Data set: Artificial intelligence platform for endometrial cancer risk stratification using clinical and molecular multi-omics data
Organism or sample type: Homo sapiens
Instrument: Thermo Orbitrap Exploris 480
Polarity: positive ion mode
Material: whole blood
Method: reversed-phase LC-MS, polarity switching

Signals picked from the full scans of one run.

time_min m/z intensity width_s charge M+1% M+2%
3.47 275.110 6.5e5 3 - - -
3.47 594.063 5.4e5 7 - - -
3.47 268.105 4.6e5 7 - - -
3.47 192.066 4.1e5 3 - - -
3.49 88.023 2.8e6 9 - - -
3.49 125.107 1.1e6 4 - - -
3.49 223.085 9.3e5 4 - - -
3.49 153.979 8.0e5 96 - - -
3.49 186.113 5.3e5 3 - - -
3.50 379.524 5.7e5 5 3 71 -
3.50 306.102 4.6e5 6 - - -
3.51 176.074 8.4e5 6 - - -
3.51 200.023 4.3e5 83 - - -
3.52 116.107 2.2e6 9 - - -
3.52 483.939 1.4e6 4 3 89 -
3.53 82.537 3.7e6 21 - - -
3.53 124.024 3.6e6 3 1 6 -
3.53 302.020 3.4e6 168 - - -
3.53 334.112 9.3e5 3 - - -
3.53 367.150 9.0e5 11 1 20 -
3.53 198.056 7.8e5 3 - - -
3.53 180.088 7.0e5 3 - - -
3.53 440.748 5.6e5 4 - - -
3.53 350.086 4.2e5 4 - - -
3.53 296.149 4.1e5 5 - - -
3.54 70.013 3.8e6 5 - - -
3.54 90.526 2.2e6 22 - - -
3.54 316.096 7.5e5 5 - - -
3.54 384.115 6.1e5 5 - - -
3.54 691.012 4.1e5 19 - - -
3.55 328.139 8.9e5 5 - - -
3.55 692.046 5.4e5 5 3 114 -
3.55 335.124 4.7e5 4 - - -
3.55 252.073 4.5e5 5 - - -
3.56 261.131 3.8e6 6 1 11 -
3.56 500.267 2.0e6 4 3 79 -
3.56 239.149 1.9e6 6 1 13 -
3.56 660.346 1.2e6 3 1 37 -
3.56 268.152 7.0e5 5 - - -
3.56 350.121 5.9e5 4 - - -
3.56 85.029 5.2e5 5 - - -
3.56 330.677 5.2e5 4 - - -
3.56 749.897 4.5e5 4 2 86 -
3.57 387.201 8.5e5 5 2 49 -
3.57 158.118 6.6e5 5 - - -
3.57 277.105 4.8e5 6 - - -
3.58 129.055 9.0e5 3 - - -
3.58 773.394 5.9e5 4 - - -
3.58 188.081 4.4e5 7 - - -
3.60 333.144 6.0e5 4 - - -
3.60 197.128 5.8e5 5 - - -
3.61 116.986 3.8e6 7 - - -
3.61 124.024 3.2e6 8 - - -
3.61 464.764 1.9e6 4 2 50 -
3.61 317.150 6.2e5 5 - - -
3.61 573.315 4.4e5 4 - - -
3.62 512.786 1.7e6 3 2 55 -
3.62 261.145 1.0e6 8 - - -
3.62 303.023 4.2e5 64 - - -
3.63 81.521 5.8e5 14 - - -
3.64 409.242 1.3e6 3 3 62 -
3.64 613.360 1.0e6 3 2 47 -
3.65 70.013 4.5e6 6 - - -
3.65 71.029 2.9e6 11 - - -
3.65 705.031 7.4e5 4 3 104 -
3.65 183.099 6.5e5 7 - - -
3.66 355.057 8.4e5 4 - - -
3.66 344.014 6.6e5 144 - - -
3.66 554.012 4.2e5 13 - - -
3.67 379.203 3.6e6 4 2 47 -
3.67 757.399 3.0e6 4 1 48 11
3.67 84.081 1.5e6 32 - - -
3.67 488.319 1.4e6 4 1 27 -
3.67 251.021 8.6e5 21 - - -
3.67 244.664 7.3e5 4 - - -
3.67 288.203 7.3e5 4 - - -
3.67 390.195 4.9e5 5 - - -
3.68 269.031 1.8e6 20 1 16 -
3.68 339.073 1.1e6 6 1 14 -
3.68 113.964 1.0e6 100 - - -
3.68 333.023 1.0e6 20 - - -
3.68 779.381 8.5e5 5 1 52 -
3.68 642.336 8.3e5 4 1 38 -
3.68 191.008 5.6e5 12 - - -
3.68 228.055 5.5e5 11 - - -
3.68 253.054 5.0e5 21 - - -
3.68 247.049 4.7e5 12 - - -
3.68 473.107 4.4e5 6 - - -
3.70 474.763 7.0e5 9 - - -
3.70 345.017 5.3e5 13 - - -
3.70 327.079 4.6e5 6 - - -
3.70 266.993 4.4e5 18 - - -
3.71 118.123 4.5e6 6 - - -
3.71 283.176 2.7e6 4 1 12 -
3.71 475.262 1.2e6 5 - - -
3.71 475.013 1.2e6 9 2 42 -
3.71 300.202 7.5e5 4 - - -
3.71 633.012 7.5e5 5 3 113 -
3.71 321.131 5.4e5 4 - - -
3.71 415.026 5.3e5 20 - - -
3.71 339.040 4.1e5 23 - - -
3.72 124.024 3.0e6 3 - - -
3.72 305.157 2.9e6 4 1 12 -
3.72 90.526 2.2e6 8 - - -
3.74 671.846 8.2e5 3 2 49 -
3.74 262.202 7.6e5 4 - - -
3.74 295.129 7.5e5 6 - - -
3.74 458.214 5.1e5 4 3 81 -
3.75 500.595 1.4e6 4 3 79 -
3.75 114.091 1.3e6 5 - - -
3.75 529.400 8.9e5 3 1 42 -
3.75 265.204 7.9e5 3 2 40 -
3.75 750.389 6.1e5 3 2 63 -
3.75 218.175 4.9e5 4 - - -
3.76 245.186 1.4e6 5 1 14 -
3.77 269.127 6.4e6 3 1 15 -
3.77 285.100 3.0e6 3 1 16 9
3.77 515.263 8.1e5 3 - - -
3.77 676.335 5.8e5 5 - - -
3.78 210.053 4.1e5 5 - - -
3.79 70.013 3.8e6 3 - - -
3.79 116.986 3.6e6 11 - - -
3.79 124.024 3.0e6 6 - - -
3.79 90.526 2.2e6 3 - - -
3.79 97.991 1.8e6 124 - - -
3.79 111.984 9.5e5 111 - - -
3.79 258.170 7.9e5 4 - - -
3.81 280.155 3.4e6 3 1 18 -
3.81 167.034 8.8e5 5 - - -
3.81 258.030 5.6e5 156 - - -
3.82 318.191 1.6e6 4 1 21 -
3.82 229.009 6.4e5 5 - - -
3.83 349.183 2.4e6 4 1 15 -
3.83 327.201 2.2e6 4 1 12 -
3.83 344.228 1.8e6 4 1 17 -
3.83 365.157 5.6e5 5 - - -
3.83 300.024 4.9e5 65 - - -
3.83 368.995 4.5e5 130 - - -
3.87 318.161 4.7e6 4 1 16 -
3.87 116.107 2.8e6 21 - - -
3.87 90.526 2.5e6 9 - - -
3.87 384.133 1.9e6 4 1 17 -
3.87 261.104 9.6e5 3 - - -
3.87 785.056 6.8e5 5 3 150 -
3.87 333.144 6.2e5 3 - - -
3.87 619.290 5.9e5 3 - - -
3.87 413.162 4.9e5 3 - - -
3.88 80.050 2.0e6 55 1 9 -
3.88 104.992 1.9e6 5 - - -
3.88 212.140 9.0e5 3 - - -
3.88 143.995 4.7e5 94 - - -
3.89 70.013 4.0e6 7 - - -
3.89 116.986 3.4e6 9 - - -
3.89 159.033 3.3e6 87 - - -
3.89 124.024 3.1e6 10 - - -
3.89 71.029 2.6e6 12 - - -
3.89 105.034 2.5e6 7 1 9 -
3.89 297.145 1.1e6 4 - - -
3.89 348.136 9.2e5 3 - - -
3.89 180.066 8.9e5 6 - - -
3.89 117.022 8.2e5 114 - - -
3.89 202.047 6.6e5 7 - - -
3.90 263.139 1.9e6 4 1 18 -
3.90 245.186 1.3e6 4 1 16 -
3.90 224.030 6.7e5 7 - - -
3.90 95.049 4.6e5 6 - - -
3.92 393.209 2.0e6 3 1 21 -
3.92 409.183 5.5e5 4 - - -
3.92 289.118 5.1e5 3 - - -
3.93 388.254 3.4e6 4 1 17 -
3.93 371.228 1.7e6 4 - - -
3.93 203.113 6.0e5 85 - - -
3.93 879.695 5.6e5 7 2 64 -
3.93 371.680 5.5e5 4 2 30 -
3.94 141.005 8.3e5 104 - - -
3.94 73.532 4.3e5 84 - - -
3.95 104.992 2.2e6 6 - - -
3.95 530.788 1.3e6 4 2 59 -
3.95 338.968 9.1e5 45 - - -
3.95 366.206 8.2e5 4 2 35 -
3.95 541.779 5.2e5 5 2 50 -
3.97 652.805 1.1e6 4 2 54 -
3.97 209.115 5.9e5 3 - - -
3.98 715.638 4.9e5 5 - - -
3.99 177.044 3.7e6 96 - - -
3.99 130.050 1.2e6 4 - - -
3.99 112.076 9.9e5 3 - - -
3.99 83.536 6.7e5 74 - - -
3.99 159.016 4.2e5 83 - - -
4.00 432.280 4.3e6 3 1 21 -
4.00 437.236 1.8e6 3 1 20 -
4.00 415.254 1.1e6 3 1 15 -
4.00 453.210 4.6e5 4 - - -
4.03 82.537 3.6e6 86 - - -
4.03 116.986 3.4e6 7 - - -
4.03 90.526 2.8e6 5 - - -
4.03 84.044 1.6e6 7 - - -
4.03 309.082 9.1e5 7 1 16 -
4.03 289.119 5.3e5 3 - - -
4.03 196.085 5.1e5 3 - - -
4.03 672.339 4.9e5 4 2 62 -
4.03 247.108 4.1e5 5 - - -
4.04 71.029 2.4e6 9 - - -
4.04 130.050 1.8e6 4 - - -
4.04 248.092 5.9e5 6 - - -
4.04 420.971 4.2e5 40 - - -
4.04 259.076 4.1e5 4 - - -
4.05 218.970 2.2e6 4 - - -
4.05 129.066 4.4e5 7 - - -
4.06 124.024 2.6e6 6 - - -
4.06 104.992 1.9e6 9 - - -
4.06 347.124 4.1e5 6 - - -
4.07 90.526 2.5e6 3 - - -
4.07 176.023 1.1e6 123 - - -
4.08 476.307 4.4e6 4 1 24 -
4.08 481.262 1.3e6 3 1 27 -
4.08 459.280 7.1e5 3 - - -
4.08 586.286 6.0e5 3 2 46 -
4.12 90.526 2.7e6 4 - - -
4.12 98.512 8.7e5 35 - - -
4.13 319.165 1.8e6 4 1 19 -
4.13 181.097 5.6e5 3 - - -
4.13 322.990 5.2e5 40 - - -
4.14 215.126 1.6e6 7 1 10 -
4.14 520.803 7.8e5 4 2 47 -
4.14 358.201 6.9e5 3 - - -
4.14 197.001 6.2e5 114 - - -
4.15 520.333 3.8e6 4 1 23 -
4.15 116.986 2.9e6 14 - - -
4.15 209.115 1.6e6 3 1 13 -
4.15 525.288 1.1e6 3 1 24 -
4.15 157.170 8.6e5 8 1 14 -
4.15 107.086 8.1e5 3 - - -
4.15 503.306 5.6e5 3 - - -
4.15 279.171 4.4e5 7 - - -
4.17 177.050 5.0e5 7 - - -
4.17 366.202 4.1e5 4 - - -
4.18 74.060 3.0e6 45 - - -
4.18 71.029 2.3e6 15 - - -
4.18 377.146 1.3e6 4 - - -
4.18 538.530 9.5e5 5 2 61 -
4.18 538.781 8.6e5 3 - - -
4.18 564.319 6.0e5 3 2 67 -
4.19 717.705 9.6e5 4 3 147 -
4.19 123.040 4.2e5 103 - - -
4.20 79.018 6.2e6 8 - - -
4.20 564.359 3.0e6 3 1 33 7
4.20 124.024 2.3e6 10 - - -
4.20 243.134 7.3e5 5 - - -
4.20 569.314 7.3e5 3 - - -
4.22 378.146 1.2e6 4 1 20 -
4.22 246.124 9.2e5 4 - - -
4.22 204.061 4.9e5 7 - - -
4.23 643.332 5.2e6 4 2 66 -
4.23 104.992 2.0e6 11 - - -
4.23 654.322 8.9e5 3 2 90 -
4.23 83.038 5.4e5 6 - - -
4.24 347.124 9.2e5 4 - - -
4.25 157.975 9.0e5 108 - - -
4.25 549.788 6.1e5 4 2 71 -
4.25 109.065 4.2e5 17 - - -
4.26 608.385 2.4e6 3 1 28 -
4.27 483.925 8.3e5 5 3 75 -
4.27 725.384 6.9e5 5 2 86 -
4.27 613.340 5.4e5 3 - - -
4.28 114.128 1.5e6 5 1 9 -
4.28 160.133 1.2e6 4 - - -
4.28 151.112 4.9e5 4 - - -
4.29 123.117 2.7e6 3 1 10 -
4.29 107.086 1.6e6 3 - - -
4.29 786.040 4.7e5 3 3 114 -
4.30 586.285 6.0e5 4 2 53 -
4.32 652.411 1.7e6 4 1 29 -
4.32 282.168 4.2e5 3 - - -
4.34 90.526 2.7e6 15 - - -
4.34 219.084 1.9e6 3 - - -
4.36 124.024 2.0e6 3 - - -
4.36 696.437 1.1e6 3 1 32 -
4.36 743.394 7.3e5 5 1 37 -
4.37 79.018 5.6e6 9 - - -
4.37 238.045 1.0e6 6 - - -
4.37 120.081 1.0e6 7 - - -
4.38 104.992 1.9e6 8 - - -
4.38 202.092 4.4e5 124 - - -
4.38 674.860 4.3e5 5 2 59 -
4.39 403.255 9.7e5 4 - - -
4.39 284.186 4.1e5 3 - - -
4.40 99.512 8.1e5 138 - - -
4.40 740.464 7.4e5 3 1 36 -
4.40 166.086 4.4e5 7 - - -
4.41 70.013 3.2e6 9 - - -
4.41 116.986 2.5e6 7 - - -
4.43 257.981 1.7e6 5 1 10 -
4.43 134.060 1.2e6 5 1 12 -
4.43 174.021 4.6e5 118 - - -
4.44 167.107 1.1e6 3 - - -
4.44 207.099 1.0e6 3 - - -
4.44 480.213 8.7e5 4 1 29 -
4.44 632.302 6.3e5 3 2 54 -
4.44 313.154 4.6e5 5 - - -
4.44 784.490 4.3e5 3 - - -
4.45 74.060 3.4e6 9 - - -
4.45 121.101 7.5e5 3 - - -
4.45 139.112 7.3e5 3 - - -
4.45 107.086 6.0e5 4 - - -
4.45 506.758 5.2e5 3 - - -
4.45 843.377 4.3e5 3 - - -
4.46 229.009 3.8e6 4 1 9 -
4.46 282.029 1.6e6 4 - - -
4.46 675.007 7.4e5 3 3 100 -
4.46 266.051 6.7e5 4 - - -
4.46 304.995 6.4e5 5 - - -
4.46 264.018 6.0e5 4 - - -
4.46 279.991 4.6e5 5 - - -
4.46 150.523 4.4e5 4 - - -
4.46 185.044 4.3e5 4 - - -
4.46 779.840 4.3e5 4 2 100 -
4.47 768.849 1.9e6 4 2 79 -
4.47 423.275 4.5e5 3 - - -
4.48 211.144 5.8e6 3 1 12 -
4.49 74.060 3.6e6 3 - - -
4.49 102.091 2.2e6 55 - - -
4.49 606.330 1.3e6 4 2 82 -
4.49 475.325 5.4e5 3 - - -
4.49 344.207 4.9e5 5 - - -
4.50 318.181 6.9e5 3 - - -
4.50 445.288 6.6e5 3 2 38 -
4.52 116.986 2.4e6 3 - - -
4.52 352.165 6.2e5 4 1 23 -
4.53 74.060 3.6e6 5 - - -
4.53 124.024 1.9e6 6 1 5 -
4.54 275.049 4.7e6 5 1 16 6
4.54 244.139 7.1e5 3 - - -
4.54 297.031 6.9e5 5 - - -
4.54 137.081 5.0e5 3 - - -
4.54 467.301 4.8e5 3 - - -
4.54 107.070 4.4e5 3 - - -
4.55 733.331 6.8e5 4 2 69 -
4.55 267.132 5.0e5 5 - - -
4.56 116.986 2.0e6 6 - - -
4.56 211.034 4.5e5 6 - - -
4.57 90.526 2.5e6 3 - - -
4.57 71.029 1.9e6 9 - - -
4.57 315.080 1.7e6 3 - - -
4.57 293.098 9.7e5 3 - - -
4.57 489.314 4.3e5 4 2 76 -
4.58 79.018 5.1e6 7 - - -
4.58 337.062 6.9e5 3 - - -
4.59 225.110 7.4e5 4 - - -
4.61 80.050 1.6e6 5 1 9 -
4.62 98.512 9.3e5 77 - - -
4.62 617.321 5.6e5 3 2 70 -
4.63 606.330 2.2e6 5 2 64 -
4.63 210.110 1.2e6 3 - - -
4.63 170.118 6.6e5 3 - - -
4.63 533.340 4.8e5 3 2 38 -
4.64 304.212 6.3e6 3 1 18 -
4.64 104.992 4.8e6 6 - - -
4.64 90.526 2.4e6 3 - - -
4.64 360.958 4.5e5 13 - - -
4.64 404.556 4.3e5 4 3 51 -
4.65 268.999 4.8e6 9 1 7 -
4.65 80.948 4.7e6 6 - - -
4.65 96.922 2.4e6 5 - - -
4.65 112.896 1.9e6 3 - - -
4.65 82.945 1.4e6 4 - - -
4.65 284.973 1.2e6 9 - - -
4.65 260.928 9.7e5 6 - - -
4.65 98.919 8.5e5 5 - - -
4.65 246.951 7.0e5 7 - - -
4.65 220.910 5.4e5 4 - - -
4.65 433.005 4.4e5 9 - - -
4.65 262.926 4.3e5 5 - - -
4.65 236.884 4.2e5 5 - - -
4.66 791.798 6.4e5 5 - - -
4.66 989.496 5.2e5 5 - - -
4.66 201.073 4.2e5 63 - - -
4.67 186.995 3.8e6 9 1 5 -
4.67 135.003 2.4e6 7 - - -
4.67 244.954 2.4e6 7 - - -
4.67 202.969 7.8e5 9 - - -
4.67 114.893 6.9e5 5 - - -
4.67 792.200 5.5e5 6 - - -
4.67 989.747 5.4e5 4 2 80 -
4.67 120.966 4.9e5 9 - - -
4.67 222.907 4.1e5 4 - - -
4.68 90.526 2.5e6 3 - - -
4.68 791.999 6.0e5 7 - - -
4.69 74.060 3.9e6 7 - - -
4.69 102.091 2.5e6 9 - - -
4.69 212.165 1.2e6 4 1 13 -
4.69 279.105 9.0e5 3 - - -
4.69 346.222 4.7e5 3 - - -
4.71 252.157 2.1e6 4 1 15 -
4.71 273.168 1.4e6 6 1 11 -
4.71 277.056 9.7e5 5 - - -
4.71 564.303 8.7e5 4 1 35 -
4.71 299.009 7.0e5 7 - - -
4.72 255.074 1.9e6 5 1 12 -
4.72 233.092 1.5e6 5 1 15 -
